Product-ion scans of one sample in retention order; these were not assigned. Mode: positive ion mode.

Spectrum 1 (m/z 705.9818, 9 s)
84.959 <5.6>, 86.097 <4.5>, 602.024 <17.2>, 603.026 <8.9>, 603.068 <4.5>, 622.027 <4.5>, 644.011 <100.0>, 645.017 <20.6>, 705.978 <31.8>

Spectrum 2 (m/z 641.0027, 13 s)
182.961 <31.1>, 183.964 <18.6>, 184.959 <14.3>, 200.970 <21.7>, 202.974 <15.4>, 218.981 <24.0>, 296.942 <59.9>, 297.943 <32.4>, 298.941 <47.5>, 314.951 <37.9>, 315.955 <12.9>, 316.955 <24.6>, 332.963 <59.1>, 333.965 <29.7>, 334.965 <21.9>, 338.925 <12.9>, 384.925 <12.5>, 410.922 <96.1>, 411.923 <100.0>, 412.922 <96.2>, 413.923 <40.2>, 414.924 <15.5>, 426.901 <13.2>, 428.934 <50.5>, 429.933 <52.1>, 430.932 <56.4>, 431.928 <17.9>, 446.948 <37.0>, 447.945 <20.9>, 448.942 <22.2>, 449.944 <14.8>, 524.901 <34.5>, 525.901 <29.1>, 526.902 <43.5>, 527.908 <21.8>, 638.882 <22.4>

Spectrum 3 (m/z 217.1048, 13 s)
82.981 <7.7>, 98.978 <14.2>, 99.977 <2.8>, 108.962 <100.0>, 109.962 <18.6>, 110.962 <4.3>, 110.988 <3.7>, 116.988 <11.4>, 117.989 <3.6>, 126.972 <90.9>, 127.973 <16.6>, 128.971 <4.8>, 134.998 <12.4>, 136.967 <7.6>, 138.972 <58.1>, 139.973 <8.6>, 144.983 <61.1>, 145.982 <9.9>, 146.980 <4.4>, 153.010 <4.2>, 154.967 <47.3>, 155.968 <10.0>, 162.994 <84.0>, 163.995 <19.2>, 164.991 <8.0>, 172.978 <47.2>, 173.977 <5.7>, 174.968 <5.7>, 181.004 <2.5>, 182.962 <62.8>, 183.964 <8.9>, 190.988 <42.1>, 191.988 <10.1>, 192.981 <4.9>, 200.973 <56.3>, 201.973 <9.6>

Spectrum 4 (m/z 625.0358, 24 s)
393.970 <2.4>, 475.993 <2.4>, 477.989 <4.6>, 540.006 <11.4>, 558.018 <3.9>, 622.029 <100.0>, 623.032 <19.6>

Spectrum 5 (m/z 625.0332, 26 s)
393.970 <2.6>, 455.988 <2.4>, 475.993 <2.4>, 477.989 <4.4>, 540.006 <12.0>, 558.017 <3.6>, 622.029 <100.0>, 623.032 <19.3>

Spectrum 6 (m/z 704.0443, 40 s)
602.027 <18.7>, 644.011 <100.0>, 645.008 <18.0>, 685.981 <5.4>

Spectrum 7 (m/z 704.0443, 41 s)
602.024 <6.8>, 644.009 <100.0>, 645.013 <20.5>, 646.023 <4.1>

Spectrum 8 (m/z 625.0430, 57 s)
393.972 <2.3>, 475.993 <2.5>, 477.989 <3.8>, 540.007 <11.5>, 558.017 <3.4>, 622.029 <100.0>, 623.032 <18.5>

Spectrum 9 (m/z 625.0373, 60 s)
393.971 <2.4>, 455.988 <2.0>, 475.994 <2.3>, 477.990 <4.1>, 540.006 <10.7>, 558.016 <3.7>, 622.029 <100.0>, 623.032 <19.0>

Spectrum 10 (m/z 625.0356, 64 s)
393.970 <2.2>, 475.994 <2.4>, 477.988 <4.2>, 540.006 <12.0>, 558.016 <4.1>, 622.029 <100.0>, 623.032 <19.6>

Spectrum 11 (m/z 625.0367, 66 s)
393.971 <2.4>, 455.987 <2.5>, 475.993 <2.3>, 477.990 <4.3>, 540.006 <11.4>, 558.016 <3.5>, 622.029 <100.0>, 623.031 <19.2>

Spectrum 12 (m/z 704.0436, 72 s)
602.022 <10.0>, 644.013 <100.0>, 645.019 <19.7>

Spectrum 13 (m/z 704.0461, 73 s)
602.027 <8.7>, 644.011 <100.0>, 645.014 <19.0>, 685.980 <4.5>

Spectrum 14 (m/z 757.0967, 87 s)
136.073 <10.8>, 622.053 <4.7>, 644.010 <100.0>, 645.011 <13.5>, 646.019 <4.6>, 732.950 <4.4>

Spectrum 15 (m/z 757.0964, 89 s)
136.072 <15.8>, 644.012 <100.0>, 645.009 <14.9>, 646.005 <2.7>

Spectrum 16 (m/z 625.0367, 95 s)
393.969 <2.7>, 455.987 <2.0>, 475.993 <2.5>, 477.988 <4.6>, 540.006 <11.7>, 558.016 <3.6>, 622.029 <100.0>, 623.032 <18.6>

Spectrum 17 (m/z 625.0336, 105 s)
393.970 <2.3>, 475.994 <2.7>, 477.988 <4.4>, 540.006 <11.5>, 558.016 <3.5>, 622.029 <100.0>, 623.032 <19.3>

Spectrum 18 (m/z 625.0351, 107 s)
393.971 <2.2>, 455.987 <2.3>, 475.993 <2.2>, 477.989 <4.4>, 540.006 <11.4>, 558.017 <3.8>, 622.028 <100.0>, 623.031 <18.3>

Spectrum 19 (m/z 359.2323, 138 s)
100.112 <3.0>, 202.106 <5.4>, 209.164 <3.6>, 211.109 <6.1>, 237.143 <14.8>, 246.148 <100.0>, 247.151 <5.9>, 248.144 <4.6>, 249.157 <14.0>, 265.122 <20.9>, 283.132 <12.4>, 284.137 <3.2>, 301.143 <11.4>, 302.148 <2.6>, 311.124 <5.5>, 319.108 <2.1>

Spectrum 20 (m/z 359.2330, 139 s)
100.111 <2.4>, 139.088 <2.4>, 191.159 <2.6>, 202.103 <8.1>, 209.163 <6.3>, 211.109 <6.6>, 228.136 <2.3>, 237.144 <19.2>, 246.148 <100.0>, 247.154 <5.2>, 249.157 <19.2>, 265.121 <17.4>, 283.133 <21.8>, 284.141 <2.1>, 301.143 <16.6>, 302.147 <2.3>, 311.128 <7.0>, 321.106 <2.1>, 329.138 <3.4>

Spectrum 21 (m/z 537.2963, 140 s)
249.155 <9.5>, 250.159 <2.6>, 265.123 <19.7>, 266.120 <2.6>, 283.132 <13.1>, 301.143 <7.7>, 311.128 <100.0>, 312.131 <8.3>, 329.137 <44.2>, 330.142 <5.6>, 491.292 <14.8>, 492.293 <5.7>

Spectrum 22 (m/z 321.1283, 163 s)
100.991 <2.2>, 145.014 <2.3>, 163.027 <3.0>, 189.041 <6.5>, 207.054 <2.9>, 233.070 <6.5>, 261.130 <40.7>, 262.141 <3.3>, 277.098 <3.0>, 303.140 <2.0>, 319.136 <100.0>

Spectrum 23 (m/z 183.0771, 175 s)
70.979 <3.4>, 82.019 <2.9>, 82.980 <5.9>, 91.025 <2.7>, 95.024 <4.7>, 97.967 <2.1>, 98.976 <10.7>, 100.027 <2.2>, 100.991 <81.2>, 104.030 <5.6>, 104.983 <3.5>, 112.990 <4.1>, 113.036 <8.8>, 113.961 <2.5>, 115.007 <4.5>, 117.037 <16.5>, 119.001 <26.0>, 124.991 <12.7>, 126.042 <17.2>, 137.011 <3.6>, 139.051 <28.7>, 143.002 <12.2>, 145.017 <100.0>, 146.020 <6.0>, 157.015 <2.9>, 161.011 <2.9>, 161.065 <17.6>, 163.027 <62.4>, 164.032 <3.0>, 181.038 <14.8>, 183.077 <2.4>

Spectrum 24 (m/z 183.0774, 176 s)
85.946 <4.9>, 97.967 <9.4>, 98.976 <11.9>, 100.991 <100.0>, 101.995 <4.8>, 112.991 <6.0>, 113.036 <7.1>, 115.006 <8.7>, 119.002 <21.4>, 124.991 <23.3>, 126.043 <9.5>, 137.011 <5.1>, 139.052 <16.6>, 143.002 <13.6>, 145.017 <85.4>, 148.053 <6.6>, 161.012 <4.4>, 161.065 <20.3>, 163.027 <37.8>, 181.039 <9.8>

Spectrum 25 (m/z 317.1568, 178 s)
317.156 <100.0>

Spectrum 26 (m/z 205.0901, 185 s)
82.017 <2.5>, 82.980 <2.2>, 95.025 <4.2>, 98.975 <9.2>, 100.991 <62.7>, 101.993 <2.5>, 104.031 <4.2>, 112.990 <2.2>, 113.036 <7.6>, 115.007 <3.1>, 117.038 <10.8>, 119.001 <23.5>, 122.040 <3.0>, 124.990 <8.5>, 126.043 <17.3>, 133.017 <2.4>, 137.012 <3.6>, 139.051 <31.8>, 143.000 <4.6>, 145.017 <100.0>, 146.020 <4.8>, 148.057 <5.3>, 152.058 <3.1>, 157.016 <2.7>, 159.033 <2.1>, 161.010 <5.7>, 161.064 <33.5>, 163.027 <57.0>, 177.040 <2.2>, 181.038 <14.6>, 183.076 <19.3>, 187.028 <5.9>, 189.043 <57.6>, 205.091 <4.9>

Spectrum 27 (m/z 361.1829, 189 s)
361.183 <100.0>

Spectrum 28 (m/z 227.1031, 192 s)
82.979 <3.2>, 98.977 <4.1>, 100.112 <2.7>, 100.991 <64.6>, 101.993 <2.9>, 104.030 <4.1>, 113.036 <5.0>, 115.007 <2.9>, 117.038 <9.2>, 119.001 <17.8>, 124.989 <8.1>, 126.044 <17.0>, 130.045 <3.8>, 137.012 <3.7>, 139.051 <44.5>, 143.000 <10.5>, 145.017 <100.0>, 146.021 <3.6>, 148.056 <8.6>, 152.058 <4.8>, 161.013 <3.4>, 161.064 <55.2>, 163.027 <63.1>, 164.030 <4.4>, 171.032 <3.7>, 174.072 <3.4>, 181.038 <12.8>, 183.077 <30.0>, 187.027 <3.4>, 189.043 <83.7>, 190.045 <9.1>, 205.090 <19.6>, 207.054 <44.6>, 208.057 <4.1>, 225.064 <4.5>, 227.104 <9.7>

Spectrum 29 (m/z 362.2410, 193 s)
362.241 <100.0>

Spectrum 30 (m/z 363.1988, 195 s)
362.241 <47.3>, 363.199 <100.0>, 363.244 <6.0>

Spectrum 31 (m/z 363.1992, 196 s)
362.241 <55.0>, 363.198 <100.0>, 363.243 <15.8>

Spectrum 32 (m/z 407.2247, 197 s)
405.209 <100.0>, 407.225 <45.6>

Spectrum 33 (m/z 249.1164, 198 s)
100.991 <36.1>, 104.032 <2.9>, 117.038 <7.0>, 119.001 <11.8>, 124.990 <3.3>, 126.043 <9.8>, 130.045 <2.9>, 137.012 <3.4>, 139.051 <29.2>, 143.002 <6.5>, 145.017 <100.0>, 146.019 <4.3>, 148.056 <5.7>, 152.059 <10.4>, 161.064 <51.3>, 163.027 <58.1>, 171.031 <3.1>, 174.072 <11.6>, 181.038 <12.4>, 183.077 <36.3>, 187.027 <5.2>, 189.043 <96.6>, 190.046 <7.5>, 196.085 <8.0>, 205.038 <2.8>, 205.091 <31.7>, 207.054 <57.3>, 208.056 <4.0>, 215.059 <4.9>, 218.098 <3.0>, 225.064 <4.8>, 227.103 <46.0>, 231.054 <4.7>, 233.069 <88.5>, 234.072 <8.1>, 249.116 <36.5>

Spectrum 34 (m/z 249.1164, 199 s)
100.991 <31.7>, 117.038 <5.7>, 119.001 <9.4>, 124.991 <5.2>, 126.045 <10.1>, 130.045 <5.6>, 138.043 <3.1>, 139.052 <23.9>, 143.002 <6.5>, 145.016 <87.2>, 146.020 <3.9>, 148.057 <8.6>, 152.060 <7.1>, 159.032 <4.0>, 161.064 <54.9>, 163.027 <54.5>, 171.033 <4.9>, 174.073 <6.7>, 181.039 <11.9>, 183.078 <28.2>, 187.030 <4.4>, 189.043 <100.0>, 190.047 <8.7>, 193.037 <4.1>, 196.084 <4.2>, 205.090 <33.1>, 207.054 <53.4>, 208.054 <3.2>, 215.058 <4.9>, 225.063 <4.4>, 227.104 <38.1>, 231.051 <3.2>, 233.069 <96.0>, 234.070 <8.1>, 235.074 <3.2>, 249.116 <26.4>

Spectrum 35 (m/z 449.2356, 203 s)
103.075 <1.2>, 133.086 <5.4>, 449.236 <100.0>

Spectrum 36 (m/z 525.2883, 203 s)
271.130 <2.7>, 525.289 <100.0>

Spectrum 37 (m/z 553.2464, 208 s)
131.065 <5.6>, 133.085 <9.7>, 233.071 <4.0>, 493.259 <5.2>, 495.238 <19.1>, 496.250 <7.4>, 523.273 <11.0>, 553.246 <100.0>

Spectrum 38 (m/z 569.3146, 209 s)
293.143 <2.1>, 569.316 <100.0>

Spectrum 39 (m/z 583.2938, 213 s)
476.002 <4.3>, 479.238 <3.0>, 525.287 <6.5>, 558.009 <11.5>, 580.266 <3.2>, 581.306 <4.0>, 583.293 <100.0>

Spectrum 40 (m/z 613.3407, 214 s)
315.155 <0.7>, 613.342 <100.0>

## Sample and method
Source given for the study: Marine Sediment
Instrument: impact
This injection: material: marine reef sediment; extract: 50% methanol; method: C18 RP-UHPLC, positive mode, Bruker maXis Impact
Dataset: SEED Sediment Samples Dec 2018
Accession: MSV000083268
